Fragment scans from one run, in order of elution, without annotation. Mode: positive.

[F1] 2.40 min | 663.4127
338.007,6.1 / 495.213,14.8 / 496.222,6.1
523.087,5.6 / 531.834,5.6 / 551.252,49.6
552.252,35.4 / 554.178,4.2 / 559.253,4.4
595.272,4.6 / 599.023,12.9 / 600.988,5.0
604.929,5.7 / 607.274,100.0 / 608.310,34.1
612.964,4.3 / 615.896,5.7 / 616.789,5.7
617.083,7.3 / 617.977,6.7 / 626.161,5.3
629.772,7.6 / 632.769,8.2 / 638.979,4.4
643.310,11.4 / 645.153,14.9 / 652.709,5.2
655.462,7.0

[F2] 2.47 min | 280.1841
120.044,1.9 / 137.072,3.5 / 148.062,3.7
149.053,3.0 / 152.085,2.7 / 153.067,12.3
165.102,2.6 / 176.007,2.6 / 177.122,2.8
178.124,2.1 / 180.051,100.0 / 181.023,10.7
182.075,10.3 / 190.013,3.3 / 195.116,2.6
202.004,2.9 / 219.007,2.7 / 230.123,3.7
231.024,1.8 / 234.938,5.2 / 236.871,4.7
237.911,2.3 / 243.165,1.8 / 248.036,3.4
249.045,3.1 / 253.078,2.9 / 262.032,3.6
263.240,9.2

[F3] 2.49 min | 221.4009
111.088,100.0 / 124.951,60.4 / 136.954,6.3
137.149,27.2 / 145.178,12.9 / 147.115,11.7
152.927,9.7 / 164.991,39.6 / 175.177,16.3
177.059,14.4 / 178.048,7.1 / 180.085,26.4
185.157,68.2 / 189.022,17.9 / 191.163,31.5
193.069,48.9 / 202.989,97.6 / 203.865,25.4
204.133,27.4 / 204.928,42.9 / 205.184,41.1

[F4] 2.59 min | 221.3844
111.080,100.0 / 142.959,28.8 / 150.016,6.0
158.990,19.7 / 160.114,6.1 / 161.108,39.5
162.990,20.6 / 165.080,3.7 / 171.083,6.6
172.990,18.5 / 173.927,8.9 / 174.991,59.6
178.064,28.1 / 179.114,8.6 / 179.834,7.0
185.022,46.8 / 191.100,72.9 / 193.008,25.7
202.041,20.9 / 203.834,4.3

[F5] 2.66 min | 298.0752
133.146,2.4 / 148.053,1.3 / 149.054,2.1
153.063,4.9 / 180.052,59.2 / 181.191,7.9
182.095,2.7 / 185.957,3.9 / 186.972,2.5
191.022,1.4 / 195.147,3.0 / 215.960,1.6
231.204,1.2 / 235.111,2.2 / 251.063,2.2
253.022,1.9 / 255.091,1.6 / 262.129,1.7
263.217,1.1 / 265.272,1.1 / 267.148,2.0
270.085,2.1 / 278.240,2.8 / 278.923,3.6
279.262,6.0 / 280.059,100.0 / 281.045,16.1
296.210,1.6

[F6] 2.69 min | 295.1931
138.070,20.9 / 160.991,25.4 / 170.022,22.8
180.865,17.2 / 189.080,20.0 / 199.100,16.8
210.950,25.0 / 223.124,19.8 / 227.116,34.7
239.121,100.0 / 240.238,24.6 / 248.038,25.7
249.005,35.6 / 253.178,19.1 / 253.853,31.3
261.209,16.5 / 265.178,20.0 / 267.136,18.3
267.853,22.6 / 271.988,28.5 / 272.782,16.0
273.320,36.8 / 273.983,24.0 / 275.041,20.6
276.195,38.5 / 277.073,56.0 / 283.086,25.9
289.178,20.6

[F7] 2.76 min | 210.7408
105.865,5.4 / 127.076,7.4 / 129.116,13.9
130.959,10.0 / 132.990,7.6 / 134.991,5.2
140.897,10.9 / 141.159,4.9 / 149.064,19.2
153.834,9.6 / 155.052,3.5 / 163.142,2.0
165.111,1.9 / 167.002,11.9 / 174.178,5.6
175.052,9.0 / 176.947,31.5 / 177.192,1.3
179.209,6.4 / 179.959,34.0 / 181.897,7.7
189.960,10.8 / 191.078,100.0 / 192.044,49.1
193.134,9.4 / 194.115,2.1 / 201.113,3.4

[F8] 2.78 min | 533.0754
247.982,46.8 / 322.928,35.8 / 330.031,31.9
337.061,47.8 / 382.459,29.0 / 404.861,44.8
419.116,35.0 / 438.051,71.5 / 460.807,37.4
465.157,31.0 / 470.038,100.0 / 472.022,47.7
472.182,36.5 / 477.081,33.0 / 479.587,29.4
486.007,42.6 / 486.920,40.2 / 488.865,36.4
489.257,49.3 / 491.875,42.6 / 492.130,35.3
504.940,84.0 / 505.920,35.1 / 508.377,54.3
510.817,39.7 / 514.983,43.1 / 515.653,35.1
516.201,54.5

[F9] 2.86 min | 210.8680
104.959,15.6 / 109.115,13.9 / 123.147,12.9
125.987,2.3 / 128.989,14.1 / 132.991,14.2
134.989,3.0 / 141.169,3.8 / 147.146,3.4
151.178,9.7 / 153.116,5.5 / 155.147,8.0
160.959,7.3 / 163.208,18.1 / 165.048,1.8
166.083,4.3 / 167.053,12.6 / 168.023,11.9
168.184,4.9 / 168.959,18.3 / 174.053,9.2
175.084,6.7 / 183.084,9.9 / 189.897,15.5
190.985,100.0 / 191.171,29.3 / 192.074,47.5
193.053,9.9

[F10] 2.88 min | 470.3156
233.996,25.7 / 261.992,36.8 / 270.212,16.9
282.078,18.4 / 308.102,17.8 / 310.123,38.6
335.103,19.3 / 338.175,15.9 / 340.247,14.1
368.923,13.6 / 398.129,23.8 / 407.105,11.8
410.241,27.9 / 422.118,13.6 / 423.105,16.0
426.060,15.3 / 429.405,12.5 / 441.016,21.1
442.051,100.0 / 443.092,33.1 / 443.880,19.4
444.107,21.0 / 450.789,18.5 / 451.021,15.6
452.004,21.6 / 453.237,19.8 / 454.031,18.9
454.866,15.3

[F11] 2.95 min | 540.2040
269.928,27.7 / 286.053,38.0 / 317.275,28.2
362.113,38.8 / 440.141,32.4 / 452.985,41.3
457.978,50.5 / 461.209,35.3 / 462.932,31.6
476.918,31.7 / 481.017,41.9 / 494.090,31.7
494.954,56.4 / 495.931,28.8 / 503.105,46.5
504.031,42.1 / 504.884,38.7 / 516.741,28.6
520.714,37.3 / 520.998,100.0 / 521.177,47.9
521.798,68.2 / 522.568,42.9 / 522.801,33.4
523.037,48.5 / 523.870,35.8 / 530.983,32.1
536.103,29.9

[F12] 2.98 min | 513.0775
306.116,6.7 / 310.106,5.6 / 350.056,7.3
378.045,5.8 / 380.065,9.2 / 399.755,4.9
406.004,7.4 / 420.884,4.8 / 421.919,4.8
425.961,5.8 / 435.869,7.0 / 449.246,9.2
455.164,5.7 / 467.047,26.2 / 469.034,5.3
475.736,5.6 / 482.067,7.1 / 483.138,4.8
484.373,5.8 / 484.594,5.2 / 485.079,100.0
486.179,38.9 / 489.270,9.2 / 490.524,9.6
493.846,5.6 / 495.024,23.7 / 495.899,8.8
502.896,6.3

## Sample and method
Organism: Fungi
Mass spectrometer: amaZon X
Preparation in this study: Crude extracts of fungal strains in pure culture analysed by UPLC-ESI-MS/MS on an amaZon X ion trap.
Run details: setting: root endosphere isolate; material: crude extract of pure fungal culture; method: UPLC-ESI-MS/MS, amaZon X
Title: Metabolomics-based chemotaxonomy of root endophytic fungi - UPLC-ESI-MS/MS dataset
